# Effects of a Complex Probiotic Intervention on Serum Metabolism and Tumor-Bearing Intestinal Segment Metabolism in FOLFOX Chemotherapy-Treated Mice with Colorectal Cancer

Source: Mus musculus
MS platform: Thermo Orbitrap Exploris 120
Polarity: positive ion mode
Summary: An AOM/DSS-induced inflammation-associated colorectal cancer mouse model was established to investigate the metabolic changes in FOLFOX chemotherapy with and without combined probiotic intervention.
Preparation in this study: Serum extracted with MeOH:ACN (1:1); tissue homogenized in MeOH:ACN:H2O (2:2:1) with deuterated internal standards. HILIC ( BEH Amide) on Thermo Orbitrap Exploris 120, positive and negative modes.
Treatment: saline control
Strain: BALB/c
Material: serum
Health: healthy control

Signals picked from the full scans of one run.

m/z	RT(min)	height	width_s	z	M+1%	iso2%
148.074	3.80	1.4e5	9	-	-	-
130.054	3.80	1.2e5	3	-	-	-
190.098	3.80	9.5e4	20	-	-	-
304.061	3.80	7.8e4	5	-	-	-
110.108	3.80	6.3e4	8	-	-	-
253.015	3.80	6.2e4	5	-	-	-
143.093	3.80	5.8e4	6	-	-	-
248.113	3.81	2.4e6	3	-	-	-
169.058	3.81	1.5e6	9	-	-	-
216.063	3.81	1.3e6	3	-	-	-
106.050	3.81	5.2e5	12	-	-	-
238.045	3.81	4.9e5	3	-	-	-
133.061	3.81	4.6e5	14	-	-	-
185.032	3.81	3.5e5	9	-	-	-
260.027	3.81	3.3e5	2	-	-	-
176.093	3.81	2.7e5	3	-	-	-
517.130	3.81	2.1e5	3	-	-	-
495.148	3.81	1.6e5	3	-	-	-
198.053	3.81	1.5e5	3	-	-	-
147.083	3.81	1.3e5	7	-	-	-
147.084	3.81	1.3e5	8	-	-	-
152.032	3.81	1.3e5	9	-	-	-
173.104	3.81	8.0e4	14	-	-	-
116.082	3.81	7.7e4	9	-	-	-
188.082	3.81	7.6e4	9	-	-	-
92.037	3.81	7.5e4	52	-	-	-
85.132	3.81	7.4e4	20	-	-	-
165.066	3.81	7.2e4	21	-	-	-
125.082	3.81	6.9e4	9	-	-	-
211.144	3.81	6.7e4	5	-	-	-
160.097	3.81	6.5e4	28	-	-	-
85.076	3.81	6.4e4	39	-	-	-
255.098	3.81	6.2e4	12	-	-	-
163.116	3.81	6.1e4	8	-	-	-
423.162	3.81	5.7e4	5	-	-	-
365.106	3.82	2.2e5	5	-	-	-
172.083	3.82	1.7e5	3	-	-	-
459.288	3.82	1.7e5	5	2	41	-
151.048	3.82	1.4e5	9	-	-	-
288.088	3.82	1.2e5	19	-	-	-
215.139	3.82	1.2e5	4	-	-	-
205.086	3.82	1.1e5	17	-	-	-
402.099	3.82	9.7e4	18	-	-	-
477.170	3.82	9.6e4	5	-	-	-
147.070	3.82	9.1e4	8	-	-	-
91.050	3.82	8.8e4	20	-	-	-
188.035	3.82	7.1e4	8	-	-	-
332.171	3.83	2.4e5	3	-	-	-
430.162	3.83	2.0e5	18	-	-	-
165.051	3.83	1.3e5	85	-	-	-
126.103	3.83	1.2e5	19	-	-	-
98.071	3.83	1.1e5	55	-	-	-
141.077	3.83	9.8e4	18	-	-	-
198.112	3.83	8.2e4	5	-	-	-
96.056	3.83	8.0e4	20	-	-	-
189.135	3.83	7.3e4	19	-	-	-
234.918	3.83	6.2e4	18	-	-	-
290.160	3.85	3.0e6	2	1	14	-
220.067	3.85	4.8e5	8	-	-	-
359.125	3.85	4.2e5	19	-	-	-
288.144	3.85	3.4e5	3	-	-	-
388.118	3.85	7.8e4	6	-	-	-
95.060	3.85	6.3e4	13	-	-	-
159.077	3.86	2.7e6	8	1	6	-
113.071	3.86	2.2e5	9	-	-	-
113.082	3.86	1.7e5	20	-	-	-
177.100	3.86	8.4e4	8	-	-	-
288.228	3.86	7.0e4	4	-	-	-
177.025	3.86	6.9e4	16	-	-	-
158.093	3.86	6.8e4	14	-	-	-
214.059	3.87	1.3e6	6	1	6	7
383.204	3.87	3.3e5	6	1	15	-
236.041	3.87	7.6e4	9	-	-	-
411.084	3.87	7.5e4	3	-	-	-
360.076	3.87	5.9e4	4	-	-	-
154.074	3.89	3.0e6	4	-	-	-
276.144	3.89	1.8e6	2	-	-	-
357.213	3.89	1.5e6	4	1	16	-
175.072	3.89	1.4e6	3	1	7	-
102.055	3.89	4.3e5	15	-	-	-
309.129	3.89	4.2e5	5	-	-	-
136.064	3.89	3.6e5	5	-	-	-
288.167	3.89	2.4e5	2	-	-	-
89.055	3.89	2.1e5	4	-	-	-
214.006	3.89	2.0e5	6	-	-	-
375.099	3.89	1.6e5	18	1	17	-
192.024	3.89	1.6e5	4	-	-	-
331.111	3.89	1.4e5	4	-	-	-
107.066	3.89	1.4e5	4	-	-	-
198.038	3.89	1.4e5	5	-	-	-
220.020	3.89	1.3e5	8	-	-	-
229.130	3.89	1.2e5	10	-	-	-
153.071	3.89	7.5e4	4	-	-	-
389.102	3.89	6.9e4	4	-	-	-
225.121	3.90	1.8e5	11	-	-	-
138.974	3.90	9.3e4	7	-	-	-
139.062	3.90	8.1e4	37	-	-	-
134.081	3.90	7.9e4	5	-	-	-
176.116	3.90	7.3e4	17	-	-	-
155.043	3.90	7.1e4	9	-	-	-
